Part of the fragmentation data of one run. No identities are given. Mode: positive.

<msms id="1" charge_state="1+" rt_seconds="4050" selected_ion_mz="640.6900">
<masses>173.123 201.179 202.212 283.287 383.441 384.455 566.730 584.691 585.692 591.803 604.915 605.906 622.009 622.853 623.752</masses>
<heights>2.9 12.9 2.4 2.7 8.0 11.1 2.6 3.5 3.4 2.8 9.3 16.5 6.5 100.0 9.1</heights>
</msms>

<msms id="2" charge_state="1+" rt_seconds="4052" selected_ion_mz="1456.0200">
<masses>95.085 109.101 256.958 265.253 274.969 275.973 276.973 576.509 577.514 578.520 579.521 603.531 604.537 605.541 854.394 1262.319 1297.782 1309.298</masses>
<heights>7.3 4.8 9.1 4.9 100.0 9.0 9.3 12.4 17.3 21.7 8.4 10.9 27.1 9.2 4.2 4.2 10.1 4.1</heights>
</msms>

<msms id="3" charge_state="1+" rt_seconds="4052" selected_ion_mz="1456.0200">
<masses>576.719 577.725 578.651 579.778 603.695 604.790 605.813 849.726 850.781 851.769 852.745 853.763 860.702 877.771 878.743 879.717 880.838 881.664</masses>
<heights>15.9 34.7 22.7 10.9 26.8 35.5 18.2 11.6 32.6 81.9 95.9 35.1 6.8 62.9 100.0 80.7 40.0 20.0</heights>
</msms>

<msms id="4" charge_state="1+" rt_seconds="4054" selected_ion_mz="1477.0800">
<masses>601.806 602.684 849.276 850.774 854.786 855.789 872.745 873.693 874.666 875.750 876.770 878.791 881.827 882.730 899.817 900.803 901.813 902.827</masses>
<heights>33.2 21.2 22.8 19.5 22.5 39.3 27.1 80.0 38.8 100.0 75.1 31.7 25.2 37.2 47.8 48.3 66.2 48.3</heights>
</msms>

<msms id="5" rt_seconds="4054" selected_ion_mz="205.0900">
<masses>106.987 121.150 149.142 164.086 187.051 189.129</masses>
<heights>3.9 7.0 100.0 4.3 49.9 3.8</heights>
</msms>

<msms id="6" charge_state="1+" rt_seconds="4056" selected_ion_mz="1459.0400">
<masses>566.366 575.814 580.760 581.771 600.794 618.808 853.798 854.955 880.818 881.873 882.920 900.907 1136.060 1205.313 1366.152 1434.650 1440.678 1441.682</masses>
<heights>33.5 31.0 29.5 27.9 33.4 29.3 28.3 53.6 32.0 59.6 43.0 30.2 33.6 33.8 46.2 55.1 90.3 100.0</heights>
</msms>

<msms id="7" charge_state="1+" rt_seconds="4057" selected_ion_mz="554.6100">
<masses>535.985 536.958</masses>
<heights>100.0 4.2</heights>
</msms>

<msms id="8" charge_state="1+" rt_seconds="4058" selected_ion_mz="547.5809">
<masses>123.142 179.135 237.301 305.351 407.664 417.495 421.697 445.718 449.755 463.698 473.688 477.729 489.658 491.817 511.727 529.084 529.773 530.731</masses>
<heights>5.8 5.7 10.8 5.8 7.3 4.6 8.8 5.3 6.3 12.0 7.6 8.5 4.3 5.4 4.7 6.7 100.0 23.2</heights>
</msms>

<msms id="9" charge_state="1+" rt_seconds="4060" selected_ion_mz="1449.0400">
<masses>575.792 601.663 847.731 848.728 853.860 854.695 855.868 871.789 873.136 873.921 874.776 875.701 881.895 900.110 900.837 1193.007 1301.896 1412.455</masses>
<heights>27.9 21.7 40.0 25.3 23.1 32.2 29.9 38.6 44.4 100.0 73.4 20.9 31.9 23.7 49.1 42.0 32.6 26.0</heights>
</msms>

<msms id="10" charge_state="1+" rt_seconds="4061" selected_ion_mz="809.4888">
<masses>321.394 340.153 418.660 434.396 475.803 626.861 665.090 684.763 686.008 737.651 749.790 750.907 753.846 765.906 773.960 790.866 792.086 792.723</masses>
<heights>3.8 65.9 4.1 13.9 3.0 9.1 3.1 16.3 5.7 3.3 31.0 26.2 15.0 3.9 3.6 16.2 100.0 69.8</heights>
</msms>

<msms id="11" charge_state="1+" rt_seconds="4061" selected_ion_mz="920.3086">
<masses>146.982 149.045 167.055 207.031 209.011 221.084 225.043 227.022 239.095 281.051 283.029 285.010 295.102 299.061 355.070 359.029</masses>
<heights>6.3 67.9 24.1 2.6 5.5 86.2 100.0 7.5 58.1 26.4 2.8 8.7 7.7 51.7 6.8 4.0</heights>
</msms>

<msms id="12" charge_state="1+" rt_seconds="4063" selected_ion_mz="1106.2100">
<masses>296.331 297.334 552.607 553.610 554.614</masses>
<heights>3.6 3.6 50.9 100.0 53.4</heights>
</msms>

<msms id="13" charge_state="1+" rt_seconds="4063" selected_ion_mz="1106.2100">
<masses>552.846 553.821 554.771 555.484</masses>
<heights>50.1 100.0 48.4 2.9</heights>
</msms>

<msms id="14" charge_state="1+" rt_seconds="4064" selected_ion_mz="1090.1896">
<masses>282.316 296.331 300.326 520.581 534.598 538.592 552.607</masses>
<heights>10.8 29.8 3.3 5.6 5.6 98.8 100.0</heights>
</msms>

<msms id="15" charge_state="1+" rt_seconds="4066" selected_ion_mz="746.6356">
<masses>184.148 552.844 605.758 728.071 728.977</masses>
<heights>10.1 100.0 23.6 2.9 8.4</heights>
</msms>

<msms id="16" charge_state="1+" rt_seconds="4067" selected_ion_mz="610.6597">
<masses>149.044 167.057 221.083 239.094 281.052 285.009 296.331 297.333 299.061 300.327 301.327 344.975 355.069 356.069 400.984 415.035 418.995 591.664</masses>
<heights>17.6 4.8 24.5 14.9 13.2 29.6 5.5 5.1 21.6 4.9 4.5 5.1 100.0 22.1 6.7 7.7 4.5 10.9</heights>
</msms>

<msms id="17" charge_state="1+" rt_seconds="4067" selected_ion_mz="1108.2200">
<masses>145.878 151.822 159.849 176.945 191.880 195.235 229.898 349.160 408.220 552.609 553.610 554.614 555.617 556.621 583.256 626.190 683.945 832.875</masses>
<heights>3.7 4.2 3.4 3.5 3.7 4.0 3.8 3.7 3.6 15.1 82.3 100.0 69.6 17.5 3.6 4.0 3.8 4.2</heights>
</msms>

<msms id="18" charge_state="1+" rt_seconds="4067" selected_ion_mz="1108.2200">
<masses>552.848 553.854 554.825 555.825 556.825</masses>
<heights>16.6 61.7 100.0 65.6 19.2</heights>
</msms>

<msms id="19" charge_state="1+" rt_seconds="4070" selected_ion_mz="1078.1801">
<masses>268.300 269.303 296.331 297.335 473.351 501.382 524.576 525.580 526.583 552.607 553.611 554.614</masses>
<heights>2.8 2.2 6.7 4.6 2.6 6.6 54.0 99.5 44.9 47.2 100.0 51.4</heights>
</msms>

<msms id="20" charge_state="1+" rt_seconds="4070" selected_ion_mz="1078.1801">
<masses>501.607 524.823 525.803 526.770 552.875 553.835 554.820</masses>
<heights>2.2 60.4 89.0 25.4 67.0 100.0 34.3</heights>
</msms>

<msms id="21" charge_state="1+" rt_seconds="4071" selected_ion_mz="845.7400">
<masses>184.164 185.119 589.767 591.744 593.821 659.861 660.838 704.841 785.344 786.176 814.137 827.413 828.084 829.020</masses>
<heights>100.0 7.4 2.6 2.4 3.4 11.7 95.8 8.4 2.3 2.3 6.6 8.5 29.1 5.1</heights>
</msms>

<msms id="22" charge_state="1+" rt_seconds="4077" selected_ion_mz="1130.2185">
<masses>502.692 528.571 529.327 534.691 544.602 552.864 553.849 555.831 569.779 575.835 578.882 579.866 581.014 607.945 782.878 879.109 1071.380 1113.394</masses>
<heights>5.2 3.4 3.0 3.6 6.3 80.9 100.0 2.6 2.6 4.5 84.4 99.7 6.9 6.6 5.1 2.8 2.8 11.5</heights>
</msms>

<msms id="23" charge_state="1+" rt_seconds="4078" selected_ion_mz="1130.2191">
<masses>501.558 526.714 527.677 552.798 553.788 554.830 560.768 571.689 576.829 577.978 578.872 579.911 1112.282</masses>
<heights>4.4 2.6 2.4 68.4 7.9 2.6 2.0 2.3 3.5 7.0 100.0 2.2 6.4</heights>
</msms>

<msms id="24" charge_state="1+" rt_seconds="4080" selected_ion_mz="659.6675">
<masses>393.480 435.663 463.699 477.668 491.679 505.656 519.675 533.796 547.811 561.779 575.893 601.844 603.903 613.977 623.866 641.221 641.924 642.838</masses>
<heights>10.5 6.7 6.6 7.7 7.6 7.2 8.9 7.4 6.3 6.1 9.7 8.5 8.5 6.5 11.7 8.7 100.0 6.6</heights>
</msms>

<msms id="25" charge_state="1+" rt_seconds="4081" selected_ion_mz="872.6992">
<masses>184.154 687.856 688.639 854.120 855.089 856.145</masses>
<heights>50.4 100.0 2.5 9.2 13.6 2.2</heights>
</msms>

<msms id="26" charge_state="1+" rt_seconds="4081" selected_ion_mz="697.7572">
<masses>100.112 104.107 146.154 296.331 440.446 534.596 552.607</masses>
<heights>2.2 2.9 38.1 16.0 3.0 5.1 100.0</heights>
</msms>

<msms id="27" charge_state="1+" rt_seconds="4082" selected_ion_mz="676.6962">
<masses>410.660 616.979 618.917 621.024 631.033 640.915 641.988 644.960 646.986 649.043 658.144 658.963 659.912</masses>
<heights>2.1 2.7 3.1 4.7 5.0 5.6 11.7 6.1 4.6 6.2 12.6 81.9 100.0</heights>
</msms>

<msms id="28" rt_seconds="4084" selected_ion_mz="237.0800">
<masses>116.968 134.979 195.036 237.083</masses>
<heights>47.2 5.9 100.0 12.7</heights>
</msms>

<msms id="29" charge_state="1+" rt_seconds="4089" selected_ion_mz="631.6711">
<masses>193.243 435.699 463.734 491.720 505.807 519.749 557.707 561.854 571.855 573.665 575.796 585.791 589.921 595.771 599.870 612.925 613.860 614.937</masses>
<heights>3.5 3.4 3.2 3.3 3.7 3.6 4.6 4.0 6.0 9.3 5.6 4.0 3.8 6.9 5.8 5.1 100.0 7.7</heights>
</msms>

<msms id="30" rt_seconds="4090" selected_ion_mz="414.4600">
<masses>133.148 189.223 209.196 282.781 287.358 310.892 328.812 338.738 341.683 359.889 360.746 367.684 369.454 370.706 372.455 378.430 383.005 383.716</masses>
<heights>8.8 37.7 8.4 15.4 24.6 11.9 7.3 73.2 100.0 76.3 15.1 8.7 7.1 8.9 29.7 17.8 7.6 7.3</heights>
</msms>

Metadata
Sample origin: Homo sapiens
Acquired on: LTQ Orbitrap Velos
Method: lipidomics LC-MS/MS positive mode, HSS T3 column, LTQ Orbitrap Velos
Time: 48 h
Material: primary human airway epithelial cells
Treatment: mock infection
Title: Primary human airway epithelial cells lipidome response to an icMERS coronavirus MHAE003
